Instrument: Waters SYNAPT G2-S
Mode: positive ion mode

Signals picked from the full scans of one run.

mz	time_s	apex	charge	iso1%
161.094	407	1.5e2	-	-
115.963	407	1.8e2	-	-
218.930	408	2.6e2	-	-
98.985	408	1.9e2	-	-
533.628	408	3.7e2	-	-
99.969	408	3.3e2	-	-
241.884	408	2.3e2	-	-
640.356	409	3.8e2	-	-
236.936	410	3.4e2	-	-
277.094	410	2.6e2	-	-
214.918	410	2.5e2	-	-
102.953	410	1.8e2	-	-
116.975	410	1.6e2	-	-
172.112	410	1.3e2	-	-
280.098	411	3.2e2	-	-
413.263	411	2.1e2	-	-
140.068	412	2.6e2	-	-
192.950	412	3.2e2	-	-
125.986	413	3.7e2	-	-
533.962	413	3.5e2	-	-
506.617	413	3.3e2	-	-
348.068	413	2.0e2	-	-
183.112	413	1.9e2	-	-
135.992	415	1.7e2	-	-
199.181	415	1.7e2	-	-
136.931	415	3.7e2	-	-
140.995	415	2.8e2	-	-
279.862	415	2.6e2	-	-
199.093	417	3.3e2	-	-
151.922	418	4.2e2	-	-
89.940	418	3.8e2	-	-
809.427	418	3.6e2	-	-
172.976	418	2.9e2	-	-
161.011	420	1.9e2	-	-
130.967	421	4.1e2	-	-
173.078	421	3.7e2	-	-
181.932	421	3.1e2	-	-
124.956	422	2.2e2	-	-
191.941	423	4.4e2	-	-
219.054	423	2.9e2	-	-
618.508	681	3.9e2	-	-
88.004	684	4.1e2	-	-
182.961	691	3.7e2	-	-
105.070	692	4.1e2	-	-
101.964	694	3.2e2	-	-
140.993	694	3.1e2	-	-
215.888	698	2.8e2	-	-
577.206	700	4.5e2	-	-
818.354	700	4.0e2	-	-
467.224	703	4.6e2	-	-
245.879	705	2.5e2	-	-
176.118	705	2.5e2	-	-
209.153	707	4.0e2	-	-
117.959	707	2.7e2	-	-
117.070	707	2.6e2	-	-
760.460	709	4.5e2	-	-
218.154	709	3.5e2	-	-
841.597	709	2.7e2	-	-
584.302	711	4.6e2	-	-
257.188	711	2.7e2	-	-
495.228	713	4.4e2	-	-
102.954	713	3.3e2	-	-
377.204	713	3.2e2	-	-
556.269	713	2.6e2	-	-
137.963	713	2.1e2	-	-
593.339	716	3.4e2	-	-
219.990	718	2.6e2	-	-
761.459	718	2.5e2	-	-
199.072	720	4.7e2	-	-
623.319	720	3.4e2	-	-
925.701	720	3.0e2	-	-
255.232	720	2.7e2	-	-
541.264	720	2.5e2	-	-
113.059	720	2.4e2	-	-
282.277	722	3.9e2	-	-
332.329	722	3.2e2	-	-
869.608	722	1.7e2	-	-
645.535	724	3.3e2	-	-
215.124	724	3.2e2	-	-
269.205	724	3.1e2	-	-
171.148	724	3.0e2	-	-
149.081	724	2.4e2	-	-
317.207	724	1.7e2	-	-
593.334	730	4.2e2	-	-
441.291	730	3.7e2	-	-
812.535	730	2.8e2	-	-
179.129	730	1.7e2	-	-
785.563	732	4.0e2	-	-
228.267	732	3.5e2	-	-
614.056	732	3.2e2	-	-
939.668	732	2.9e2	-	-
149.132	732	2.5e2	-	-
550.428	734	4.1e2	-	-
209.189	734	4.0e2	-	-
255.171	734	3.8e2	-	-
252.159	736	4.2e2	-	-
505.382	736	4.0e2	-	-
593.129	736	3.8e2	-	-
598.083	736	3.7e2	-	-
457.267	736	3.3e2	-	-
191.178	736	3.1e2	-	-
283.261	736	3.0e2	-	-
717.501	736	2.9e2	-	-
691.485	736	2.4e2	-	-
273.166	737	3.8e2	-	-
531.402	737	3.5e2	-	-
218.152	737	3.1e2	-	-
790.546	737	3.1e2	-	-
761.555	737	3.1e2	-	-
811.561	737	2.7e2	-	-
703.556	737	2.5e2	-	-
219.209	737	2.3e2	-	-
97.101	738	3.5e2	-	-
775.544	738	2.3e2	-	-
743.531	738	2.1e2	-	-
283.223	741	4.0e2	-	-
703.506	741	4.0e2	-	-
182.961	741	3.9e2	-	-
326.212	741	3.9e2	-	-
427.279	741	3.7e2	-	-
812.547	741	3.6e2	-	-
125.107	741	3.4e2	-	-
923.664	741	2.6e2	-	-
191.142	741	2.4e2	-	-
189.111	741	1.7e2	-	-
810.551	743	4.5e2	-	-
783.549	743	3.5e2	-	-
133.085	743	2.4e2	-	-
354.282	743	2.4e2	-	-
271.152	743	2.4e2	-	-
650.637	745	4.4e2	-	-
759.557	745	4.3e2	-	-
606.549	745	4.2e2	-	-
923.679	745	4.1e2	-	-
625.299	745	4.0e2	-	-
439.339	745	3.9e2	-	-
675.572	745	3.1e2	-	-
766.524	747	4.4e2	-	-
818.353	747	4.4e2	-	-
465.340	747	4.3e2	-	-
722.498	747	4.0e2	-	-
109.101	747	4.0e2	-	-
123.116	747	3.8e2	-	-
843.597	747	3.7e2	-	-
509.365	747	3.6e2	-	-
820.657	747	3.2e2	-	-
443.296	747	2.9e2	-	-
911.629	747	2.7e2	-	-
643.547	749	4.3e2	-	-
547.396	749	4.1e2	-	-
661.555	751	3.6e2	-	-
790.568	751	3.3e2	-	-
679.557	751	3.2e2	-	-
884.660	754	4.2e2	-	-
771.526	754	2.6e2	-	-
441.317	756	4.7e2	-	-
761.566	756	4.6e2	-	-
425.213	756	4.3e2	-	-
493.383	756	4.2e2	-	-
95.086	756	4.1e2	-	-
691.499	756	4.1e2	-	-
843.609	756	3.6e2	-	-
375.249	756	3.1e2	-	-
677.466	758	4.3e2	-	-
149.132	758	3.2e2	-	-
397.292	758	3.0e2	-	-
664.510	760	4.5e2	-	-
840.580	760	4.3e2	-	-
915.656	760	3.2e2	-	-
721.528	760	3.2e2	-	-
957.695	760	3.1e2	-	-
949.677	762	4.1e2	-	-
636.486	762	3.6e2	-	-
907.691	762	3.6e2	-	-
798.586	762	3.5e2	-	-
661.495	762	3.4e2	-	-
121.075	762	3.4e2	-	-
835.601	762	3.4e2	-	-
135.116	762	3.3e2	-	-
741.556	764	4.6e2	-	-
874.618	764	3.2e2	-	-
425.324	764	2.5e2	-	-
670.554	764	2.5e2	-	-
113.107	767	4.7e2	-	-
327.228	767	4.1e2	-	-
843.572	767	3.9e2	-	-
947.691	767	3.6e2	-	-
332.329	767	3.1e2	-	-
842.597	767	3.0e2	-	-
117.959	767	2.8e2	-	-
862.622	769	2.8e2	-	-
900.696	771	4.6e2	-	-
747.562	771	4.6e2	-	-
926.698	771	4.3e2	-	-
189.112	771	4.3e2	-	-
606.541	771	3.7e2	-	-
716.547	771	3.4e2	-	-
953.741	771	3.2e2	-	-
692.494	771	3.2e2	-	-
919.693	774	4.5e2	-	-
